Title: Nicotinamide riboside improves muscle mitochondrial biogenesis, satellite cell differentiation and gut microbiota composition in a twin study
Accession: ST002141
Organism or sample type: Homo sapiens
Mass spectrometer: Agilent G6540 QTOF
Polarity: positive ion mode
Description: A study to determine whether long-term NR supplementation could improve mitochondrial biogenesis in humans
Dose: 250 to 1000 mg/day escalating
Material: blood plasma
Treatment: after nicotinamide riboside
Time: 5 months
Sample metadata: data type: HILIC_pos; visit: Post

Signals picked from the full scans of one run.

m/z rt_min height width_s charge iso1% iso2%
501.280 2.09 2.7e3 9 - - -
522.260 2.09 2.6e3 5 1 39 -
265.119 2.10 5.3e4 4 1 13 2
480.309 2.10 2.2e4 4 1 28 -
287.101 2.10 2.1e4 4 1 15 -
309.156 2.10 9.1e3 4 1 19 -
303.074 2.10 3.6e3 4 1 23 -
130.049 2.10 2.4e3 3 - - -
146.980 2.13 4.5e3 103 - - -
478.293 2.16 3.4e4 4 1 24 -
500.276 2.16 1.1e4 9 - - -
454.293 2.21 2.2e4 4 1 26 5
476.275 2.21 8.2e3 4 1 21 -
130.061 2.23 2.9e3 5 - - -
160.134 2.25 1.1e5 4 1 9 1
218.139 2.26 5.7e4 4 1 12 1
680.341 2.27 3.9e3 4 1 60 -
198.128 2.27 2.7e3 110 - - -
482.326 2.28 2.6e3 4 1 26 -
138.055 2.30 2.5e3 3 - - -
137.071 2.40 8.0e4 4 1 8 -
146.117 2.47 3.6e3 4 - - -
144.982 2.49 8.0e3 104 - - -
160.133 2.56 3.9e3 5 1 15 11
276.182 2.57 5.5e3 5 1 16 -
118.086 2.62 5.0e3 99 - - -
130.159 2.64 3.0e3 109 - - -
682.357 2.73 3.0e3 5 1 33 -
660.376 2.74 2.6e3 5 1 45 14
224.129 2.79 2.3e4 4 1 14 -
468.389 2.79 2.5e3 102 1 26 -
158.117 2.83 3.1e3 5 1 16 -
526.431 2.88 3.3e3 114 - - -
350.326 2.95 2.4e3 108 - - -
310.311 3.00 4.1e3 106 - - -
121.051 3.01 8.5e3 105 1 11 4
482.405 3.04 4.0e3 103 - - -
84.911 3.13 5.0e3 4 - - -
132.102 3.17 4.3e3 6 1 8 -
204.124 3.23 1.8e6 5 1 9 1
85.028 3.23 4.5e3 4 - - -
144.102 3.23 3.5e3 6 - - -
145.050 3.24 5.3e3 6 1 9 -
542.729 3.30 7.1e3 7 1 10 47
242.079 3.30 6.9e3 4 1 10 -
626.690 3.30 3.5e3 7 1 10 56
794.612 3.30 3.2e3 8 1 18 82
710.651 3.30 3.1e3 7 1 13 76
962.533 3.31 3.0e3 7 1 39 90
1132.454 3.31 2.8e3 6 1 24 42
878.573 3.32 3.0e3 7 1 31 87
415.280 3.32 2.5e3 9 - - -
81.988 3.33 4.5e3 8 - - -
374.807 3.33 2.5e3 7 - - -
79.990 3.34 4.1e4 9 - - -
290.847 3.34 2.0e4 7 1 3 30
458.768 3.34 4.9e3 7 - - -
1046.495 3.34 2.6e3 7 - - -
122.924 3.35 5.4e4 6 1 2 15
206.886 3.35 1.6e4 6 - - -
208.884 3.35 3.8e3 6 - - -
262.759 3.44 3.3e3 15 - - -
260.761 3.44 3.1e3 5 - - -
186.829 3.44 2.8e3 4 - - -
173.092 3.53 3.2e3 7 - - -
338.342 3.54 3.9e4 6 1 24 4
112.896 3.55 2.0e4 9 - - -
114.893 3.55 1.0e4 9 - - -
336.691 3.55 2.9e3 13 - - -
158.068 3.55 2.7e3 7 - - -
146.118 3.60 4.0e4 6 1 8 1
482.405 3.61 3.7e3 71 - - -
382.379 3.62 6.2e3 9 - - -
394.353 3.65 3.8e3 69 - - -
424.363 3.68 2.5e3 43 - - -
79.990 3.74 4.1e3 27 - - -
121.051 3.76 7.7e3 31 1 10 -
310.310 3.76 3.2e3 32 1 28 -
526.431 3.76 3.1e3 56 1 45 -
286.129 3.78 2.7e3 6 - - -
262.165 3.79 4.3e3 5 1 14 -
132.102 3.79 3.9e3 7 - - -
438.379 3.81 4.0e3 71 - - -
468.389 3.82 2.6e3 31 - - -
144.102 3.86 2.3e6 6 1 7 1
287.197 3.86 2.6e4 4 1 18 2
182.058 3.87 9.2e3 6 1 11 7
188.140 3.87 2.9e3 6 1 14 -
202.155 3.88 7.1e3 5 1 13 -
130.159 3.95 3.4e3 46 - - -
338.342 3.96 3.5e3 9 - - -
198.128 3.96 2.8e3 68 - - -
178.087 4.01 2.5e3 6 - - -
59.073 4.06 1.3e4 5 - - -
261.182 4.06 2.5e3 4 1 14 -
118.086 4.07 2.2e6 5 1 5 -
235.166 4.07 6.4e4 4 1 10 2
156.042 4.07 1.2e4 5 1 7 8
58.065 4.07 9.1e3 5 - - -
176.140 4.07 8.7e3 6 1 13 -
257.148 4.07 3.9e3 4 - - -
140.068 4.07 3.9e3 5 1 11 -
273.122 4.07 3.4e3 4 - - -
162.124 4.08 9.1e3 6 1 9 -
179.005 4.09 3.7e3 4 - - -
131.089 4.11 4.4e3 5 - - -
125.107 4.12 2.4e3 66 - - -
130.086 4.21 7.0e4 4 1 8 -
84.081 4.21 3.6e3 4 - - -
166.087 4.24 3.0e5 4 1 10 1
120.081 4.24 4.8e4 4 1 9 -
132.102 4.32 4.6e5 4 1 6 1
86.096 4.32 8.0e4 4 1 5 -
186.112 4.32 1.6e4 4 1 9 -
172.097 4.32 2.6e3 4 - - -
205.098 4.36 2.8e5 4 1 12 1
188.071 4.36 7.7e4 4 1 11 -
243.053 4.36 9.3e3 2 1 11 -
159.092 4.36 6.7e3 4 1 11 -
146.060 4.36 4.3e3 4 - - -
144.080 4.36 2.9e3 4 - - -
209.093 4.37 9.4e3 4 1 16 -
922.010 4.39 9.0e3 38 - - -
338.342 4.41 3.3e3 35 - - -
72.081 4.41 2.9e3 3 - - -
130.086 4.43 6.0e3 4 1 8 -
144.102 4.44 4.4e4 4 1 8 -
229.155 4.46 2.3e4 5 1 13 3
148.097 4.50 3.4e3 3 - - -
146.980 4.52 2.7e3 38 - - -
248.150 4.53 1.5e4 5 1 12 -
195.123 4.53 2.7e3 45 - - -
138.055 4.54 3.8e5 4 1 7 -
132.102 4.55 2.8e5 4 1 7 1
86.096 4.55 5.4e4 4 1 5 -
144.982 4.56 5.3e3 52 - - -
194.118 4.64 3.3e3 42 - - -
122.081 4.65 2.9e3 6 - - -
1042.799 4.70 4.4e3 10 1 21 -
64.016 4.71 3.0e4 9 1 4 -
974.813 4.71 4.3e3 10 1 22 -
226.952 4.72 8.7e4 6 1 3 2
158.964 4.72 3.4e4 6 1 3 2
362.927 4.72 1.6e4 6 - - -
430.914 4.72 1.5e4 7 1 8 -
770.850 4.72 5.7e3 11 - - -
906.825 4.72 5.5e3 10 1 18 -
838.838 4.72 5.4e3 11 1 18 -
90.977 4.73 7.9e4 6 1 1 1
294.939 4.73 1.2e4 6 1 7 -
498.901 4.73 1.0e4 9 1 11 5
566.888 4.73 8.7e3 8 1 12 -
105.042 4.73 4.5e3 10 - - -
282.120 4.73 3.5e3 5 1 18 -
634.876 4.74 6.8e3 9 - - -
132.003 4.74 2.8e3 5 - - -
702.863 4.75 6.4e3 10 1 14 -
1450.724 4.76 2.5e3 9 - - -
1110.787 4.78 4.8e3 10 1 18 -
1246.761 4.79 3.2e3 9 1 32 12
1314.749 4.79 3.2e3 10 - - -
1382.737 4.79 2.8e3 10 - - -
1178.774 4.80 4.3e3 10 - - -
150.058 4.89 1.0e4 3 1 7 6
160.097 4.90 3.6e4 3 1 9 -
182.079 4.90 1.2e4 3 1 8 -
198.053 4.90 2.8e3 3 - - -
144.982 4.93 5.2e3 15 1 9 47
203.139 4.97 7.2e3 3 1 14 -
394.353 4.99 2.5e3 133 - - -
213.000 5.05 6.6e3 3 - - -
403.010 5.05 4.4e3 3 1 16 -
161.165 5.07 4.8e3 4 - - -
118.086 5.12 1.7e5 3 1 5 1
72.081 5.12 3.8e4 3 1 5 -
148.097 5.13 2.6e3 3 - - -
162.113 5.14 3.2e6 4 1 6 1
116.071 5.14 3.3e5 3 1 6 -
70.065 5.14 3.8e4 3 1 4 -
184.095 5.14 1.1e4 3 1 8 -
160.035 5.14 6.4e3 3 - - -
323.218 5.14 3.8e3 2 - - -
158.964 5.14 2.6e3 6 - - -
138.053 5.15 4.8e3 3 - - -
146.081 5.18 2.6e4 3 1 7 -
229.155 5.23 1.3e4 7 1 13 -
130.086 5.23 6.4e3 3 - - -
430.162 5.32 2.9e3 15 1 31 -
182.081 5.33 9.0e4 3 1 9 1
204.062 5.33 2.8e4 2 - - -
136.076 5.33 8.3e3 2 1 11 -
165.055 5.33 8.0e3 3 1 10 -
220.037 5.33 7.0e3 2 - - -
226.045 5.33 4.2e3 4 1 11 -
132.102 5.38 2.9e3 4 - - -
360.324 5.41 7.6e3 16 - - -
198.098 5.41 6.2e3 15 1 11 -
383.117 5.42 8.1e4 13 1 15 -
144.102 5.42 4.3e3 3 - - -
361.327 5.45 2.5e3 15 - - -
122.081 5.47 7.5e4 24 - - -
173.092 5.49 2.7e3 5 - - -
385.121 5.50 3.2e3 15 - - -
123.085 5.51 3.9e3 22 - - -
203.053 5.53 2.7e5 12 1 7 1
219.027 5.53 1.9e4 13 - - -
141.066 5.54 1.5e4 3 1 7 -
195.123 5.54 3.6e3 61 - - -
126.022 5.59 6.7e3 3 - - -
420.015 5.59 2.8e3 3 - - -
104.070 5.60 9.9e3 9 - - -
398.034 5.60 2.9e3 3 - - -
278.125 5.60 2.5e3 2 - - -
169.986 5.61 4.2e3 4 - - -
224.128 5.67 9.6e3 4 1 12 -
226.951 5.67 3.6e3 2 - - -
217.155 5.68 3.9e3 3 - - -
122.081 5.71 1.2e5 6 - - -
104.071 5.73 7.7e3 6 - - -
123.085 5.74 6.0e3 6 - - -
203.139 5.76 3.7e3 2 - - -
132.077 5.78 3.0e5 2 1 4 -
263.147 5.78 9.4e3 2 - - -
154.059 5.78 4.5e3 2 - - -
151.096 5.79 2.6e3 58 - - -
212.103 5.82 4.5e3 2 - - -
90.055 5.84 5.1e4 3 1 5 -
217.130 5.86 8.4e3 2 - - -
189.123 5.86 5.4e3 2 - - -
198.088 5.89 2.7e3 2 - - -
129.066 5.90 1.5e5 2 1 6 1
83.060 5.90 4.6e3 4 - - -
118.061 5.92 1.7e4 2 1 4 -
123.085 5.98 2.9e3 7 - - -
120.065 5.99 6.1e4 3 - - -
74.060 5.99 7.8e3 3 - - -
102.055 5.99 5.6e3 3 - - -
175.108 6.03 7.3e3 3 1 10 -
134.081 6.09 5.9e3 2 - - -
76.039 6.11 6.4e3 2 - - -
269.125 6.16 4.5e3 3 - - -
152.038 6.16 2.6e3 3 - - -
923.013 6.17 4.6e3 31 - - -
191.040 6.30 2.9e3 6 - - -
365.106 6.30 2.7e3 4 - - -
147.077 6.31 6.6e5 4 1 6 1
130.050 6.31 1.5e5 4 1 5 -
169.059 6.31 2.6e4 3 1 6 -
84.045 6.31 6.9e3 4 1 4 -
185.033 6.31 4.9e3 3 - - -
101.071 6.31 4.7e3 4 - - -
229.119 6.31 3.5e3 6 1 18 -
410.050 6.31 3.4e3 4 - - -
191.113 6.31 2.7e3 3 - - -
342.063 6.31 2.5e3 2 - - -
106.050 6.36 3.0e3 3 - - -
122.081 6.37 1.7e4 39 - - -
188.176 6.37 3.8e3 3 - - -
258.111 6.40 2.8e4 3 1 12 -
368.999 6.40 4.4e3 18 - - -
133.061 6.41 2.6e4 3 1 5 -
479.070 6.41 2.8e3 3 1 15 -
87.055 6.41 2.7e3 3 - - -
715.007 6.42 3.5e3 13 - - -
315.080 6.43 1.5e4 7 1 14 -
293.098 6.44 1.4e5 5 1 11 3
347.017 6.44 3.4e4 9 1 16 3
693.026 6.44 1.2e4 7 1 34 9
692.019 6.44 1.0e4 7 - - -
1038.029 6.44 7.8e3 7 1 88 32
1037.026 6.44 4.1e3 6 - - -
160.060 6.44 3.5e3 6 - - -
345.022 6.44 2.6e3 9 - - -
346.010 6.45 1.3e4 9 - - -
691.021 6.48 3.4e3 7 - - -
170.093 6.49 7.2e4 5 1 8 1
124.087 6.49 5.4e3 7 1 12 -
148.061 6.54 7.1e3 3 - - -
176.103 6.55 1.2e5 3 1 7 1
159.077 6.55 2.6e4 3 1 9 -
522.112 6.55 4.7e3 3 1 18 -
198.085 6.55 2.6e3 3 - - -
203.150 6.58 1.9e4 3 1 9 -
217.082 6.73 6.6e3 4 1 10 -
175.144 6.86 5.5e3 3 1 9 -
189.160 6.95 4.8e3 4 - - -
156.077 6.98 2.0e5 4 1 7 1
110.071 6.98 1.0e4 4 1 9 -
178.059 6.98 4.5e3 4 1 10 -
161.128 6.99 1.6e4 2 1 9 -
189.135 7.02 4.5e3 4 - - -
170.093 7.07 1.1e5 4 1 8 1
175.119 7.15 1.2e5 3 1 7 -
147.113 7.29 8.8e4 3 1 8 -
130.086 7.29 1.2e4 3 1 11 -
133.097 7.35 2.0e4 2 1 6 -
116.071 7.35 5.7e3 3 1 9 -
115.087 7.35 2.6e3 4 - - -
151.035 7.60 5.3e3 6 - - -
349.018 7.69 7.5e3 3 1 15 39
241.031 7.91 2.8e3 4 - - -
293.098 7.95 1.6e4 4 - - -
167.013 8.15 8.8e3 11 1 11 -
125.986 8.15 7.5e3 11 - - -
255.944 8.15 6.0e3 7 1 9 -
214.918 8.16 4.2e3 7 - - -
420.007 8.40 3.2e3 4 1 18 -
192.138 9.90 3.3e3 170 - - -
194.118 10.25 5.5e3 278 - - -
436.341 10.33 2.8e3 101 - - -
391.284 10.62 7.0e3 133 - - -
195.123 10.67 6.4e3 36 - - -
537.535 10.69 2.6e3 6 1 40 -
663.454 10.70 7.2e3 4 1 45 14
604.384 11.06 3.2e3 23 1 40 -
